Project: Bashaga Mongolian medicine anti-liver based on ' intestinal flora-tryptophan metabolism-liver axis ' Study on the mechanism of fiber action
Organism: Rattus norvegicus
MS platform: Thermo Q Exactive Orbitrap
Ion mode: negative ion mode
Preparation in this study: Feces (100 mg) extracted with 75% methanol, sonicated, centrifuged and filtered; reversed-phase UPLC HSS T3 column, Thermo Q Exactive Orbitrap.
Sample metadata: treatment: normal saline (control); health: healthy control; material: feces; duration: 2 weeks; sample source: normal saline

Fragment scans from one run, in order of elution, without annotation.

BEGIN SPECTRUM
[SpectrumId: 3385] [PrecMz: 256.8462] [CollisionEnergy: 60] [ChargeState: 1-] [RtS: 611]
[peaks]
50.928 Th, 5
65.918 Th, 5
82.891 Th, 6
99.924 Th, 100
116.927 Th, 65
122.093 Th, 6
198.964 Th, 5
201.870 Th, 7
END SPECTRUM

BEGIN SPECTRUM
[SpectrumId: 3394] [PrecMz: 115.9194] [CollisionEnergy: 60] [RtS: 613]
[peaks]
99.924 Th, 100
100.924 Th, 5
115.919 Th, 16
END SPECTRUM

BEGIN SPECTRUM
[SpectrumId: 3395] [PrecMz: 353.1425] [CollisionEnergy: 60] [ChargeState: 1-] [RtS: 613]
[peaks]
99.924 Th, 100
100.962 Th, 5
114.004 Th, 5
115.919 Th, 12
116.927 Th, 95
117.927 Th, 6
219.862 Th, 6
END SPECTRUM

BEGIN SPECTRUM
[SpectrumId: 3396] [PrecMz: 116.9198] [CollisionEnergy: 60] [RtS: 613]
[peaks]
99.924 Th, 100
100.925 Th, 14
END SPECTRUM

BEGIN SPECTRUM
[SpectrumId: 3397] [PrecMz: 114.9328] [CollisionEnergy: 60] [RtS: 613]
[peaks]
97.930 Th, 7
99.924 Th, 100
END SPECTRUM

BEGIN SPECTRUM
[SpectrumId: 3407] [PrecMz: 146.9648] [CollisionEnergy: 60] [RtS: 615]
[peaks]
61.987 Th, 100
END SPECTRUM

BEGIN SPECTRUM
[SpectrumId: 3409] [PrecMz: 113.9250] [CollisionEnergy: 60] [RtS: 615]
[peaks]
97.930 Th, 100
113.925 Th, 19
END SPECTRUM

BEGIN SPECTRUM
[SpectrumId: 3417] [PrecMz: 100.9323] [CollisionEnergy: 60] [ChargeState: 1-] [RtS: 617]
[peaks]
99.924 Th, 100
100.925 Th, 9
100.932 Th, 8
100.959 Th, 1
END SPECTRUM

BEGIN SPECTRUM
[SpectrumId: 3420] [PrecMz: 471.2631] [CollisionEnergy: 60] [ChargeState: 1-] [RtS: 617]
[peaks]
59.012 Th, 5
71.018 Th, 5
79.956 Th, 94
80.964 Th, 7
96.959 Th, 100
130.994 Th, 5
157.114 Th, 6
193.046 Th, 6
END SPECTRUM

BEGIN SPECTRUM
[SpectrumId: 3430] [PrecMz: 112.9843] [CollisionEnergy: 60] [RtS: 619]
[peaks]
97.930 Th, 100
END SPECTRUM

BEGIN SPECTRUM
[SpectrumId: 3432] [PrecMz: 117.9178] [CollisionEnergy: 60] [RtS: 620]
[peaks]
99.924 Th, 100
100.925 Th, 46
101.923 Th, 14
END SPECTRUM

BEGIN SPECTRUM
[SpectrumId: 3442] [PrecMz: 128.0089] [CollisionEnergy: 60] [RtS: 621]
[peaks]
53.001 Th, 36
56.181 Th, 36
57.448 Th, 43
58.076 Th, 42
61.096 Th, 44
82.529 Th, 47
92.340 Th, 49
92.345 Th, 100
108.307 Th, 61
112.253 Th, 41
END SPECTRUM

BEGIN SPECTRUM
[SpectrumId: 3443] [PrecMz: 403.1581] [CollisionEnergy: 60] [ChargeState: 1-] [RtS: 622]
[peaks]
99.924 Th, 100
100.925 Th, 6
100.932 Th, 5
115.919 Th, 13
116.927 Th, 40
END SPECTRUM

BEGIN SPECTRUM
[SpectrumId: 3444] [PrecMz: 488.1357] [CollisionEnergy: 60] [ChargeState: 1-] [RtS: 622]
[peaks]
61.987 Th, 5
99.924 Th, 100
101.851 Th, 4
115.920 Th, 8
116.927 Th, 33
END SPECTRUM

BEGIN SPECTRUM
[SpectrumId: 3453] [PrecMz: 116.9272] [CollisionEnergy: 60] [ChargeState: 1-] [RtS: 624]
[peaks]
99.924 Th, 100
100.924 Th, 14
116.927 Th, 11
END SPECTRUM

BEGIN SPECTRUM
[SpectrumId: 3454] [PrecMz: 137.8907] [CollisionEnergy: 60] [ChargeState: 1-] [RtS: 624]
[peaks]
93.033 Th, 53
99.924 Th, 100
100.925 Th, 39
101.923 Th, 11
137.891 Th, 9
END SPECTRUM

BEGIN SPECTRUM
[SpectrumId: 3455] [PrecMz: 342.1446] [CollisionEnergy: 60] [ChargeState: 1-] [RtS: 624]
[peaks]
99.924 Th, 100
100.925 Th, 22
100.931 Th, 5
115.919 Th, 14
116.927 Th, 84
117.927 Th, 20
END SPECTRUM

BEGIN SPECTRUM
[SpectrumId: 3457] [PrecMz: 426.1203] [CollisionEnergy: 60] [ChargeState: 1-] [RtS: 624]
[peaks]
61.987 Th, 5
99.925 Th, 83
115.920 Th, 11
116.927 Th, 100
160.891 Th, 5
365.344 Th, 6
END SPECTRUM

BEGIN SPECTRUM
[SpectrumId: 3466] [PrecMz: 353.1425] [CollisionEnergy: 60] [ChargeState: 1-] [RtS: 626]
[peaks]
53.654 Th, 17
54.115 Th, 18
74.796 Th, 19
78.327 Th, 25
82.337 Th, 18
92.345 Th, 40
99.924 Th, 100
100.547 Th, 26
103.230 Th, 19
116.927 Th, 95
254.772 Th, 20
END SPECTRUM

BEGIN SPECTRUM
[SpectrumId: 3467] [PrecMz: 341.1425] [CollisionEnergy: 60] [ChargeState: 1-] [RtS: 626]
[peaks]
99.924 Th, 87
100.924 Th, 4
100.932 Th, 7
115.919 Th, 16
116.927 Th, 100
117.928 Th, 5
END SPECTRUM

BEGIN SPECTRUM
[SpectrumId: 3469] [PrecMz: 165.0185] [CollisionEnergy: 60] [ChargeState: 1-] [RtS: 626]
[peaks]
50.262 Th, 58
58.111 Th, 67
61.987 Th, 100
68.422 Th, 61
79.785 Th, 77
89.925 Th, 88
98.069 Th, 73
144.743 Th, 71
157.331 Th, 62
END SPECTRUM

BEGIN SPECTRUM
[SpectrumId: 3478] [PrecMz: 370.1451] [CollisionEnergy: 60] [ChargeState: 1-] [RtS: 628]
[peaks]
61.987 Th, 12
68.975 Th, 6
99.924 Th, 100
141.061 Th, 8
203.983 Th, 6
318.247 Th, 9
END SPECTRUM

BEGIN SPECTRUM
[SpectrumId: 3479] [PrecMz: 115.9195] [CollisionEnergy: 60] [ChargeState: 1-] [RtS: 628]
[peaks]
99.924 Th, 100
100.924 Th, 5
115.919 Th, 8
END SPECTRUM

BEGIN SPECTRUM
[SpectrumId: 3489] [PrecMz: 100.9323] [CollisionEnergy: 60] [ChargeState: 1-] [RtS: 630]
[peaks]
99.924 Th, 100
100.925 Th, 8
100.932 Th, 7
100.959 Th, 2
END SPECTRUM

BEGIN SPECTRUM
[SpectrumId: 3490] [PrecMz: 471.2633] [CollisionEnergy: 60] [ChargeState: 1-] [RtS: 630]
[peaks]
51.123 Th, 5
71.248 Th, 7
79.956 Th, 78
85.688 Th, 7
92.342 Th, 33
96.959 Th, 100
113.448 Th, 8
181.797 Th, 7
273.487 Th, 7
END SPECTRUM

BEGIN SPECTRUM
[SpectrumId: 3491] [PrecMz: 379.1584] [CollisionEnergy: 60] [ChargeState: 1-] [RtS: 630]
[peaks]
99.924 Th, 100
100.925 Th, 6
100.932 Th, 5
115.919 Th, 19
116.927 Th, 87
117.927 Th, 5
END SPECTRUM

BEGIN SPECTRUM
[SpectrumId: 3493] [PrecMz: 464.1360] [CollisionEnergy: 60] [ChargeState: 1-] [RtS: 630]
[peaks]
99.924 Th, 99
115.920 Th, 26
116.927 Th, 100
147.827 Th, 5
152.867 Th, 5
218.248 Th, 4
298.103 Th, 4
END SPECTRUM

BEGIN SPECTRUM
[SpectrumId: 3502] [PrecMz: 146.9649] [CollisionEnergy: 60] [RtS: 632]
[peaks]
61.987 Th, 100
END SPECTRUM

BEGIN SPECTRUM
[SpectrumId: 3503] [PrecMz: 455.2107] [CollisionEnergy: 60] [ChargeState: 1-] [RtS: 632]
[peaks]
71.012 Th, 9
99.924 Th, 100
100.924 Th, 10
100.932 Th, 14
115.919 Th, 57
116.927 Th, 39
END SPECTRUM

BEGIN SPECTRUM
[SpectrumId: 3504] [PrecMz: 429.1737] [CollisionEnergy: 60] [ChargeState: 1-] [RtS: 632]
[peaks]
99.924 Th, 100
100.925 Th, 4
100.932 Th, 15
115.920 Th, 40
116.927 Th, 61
END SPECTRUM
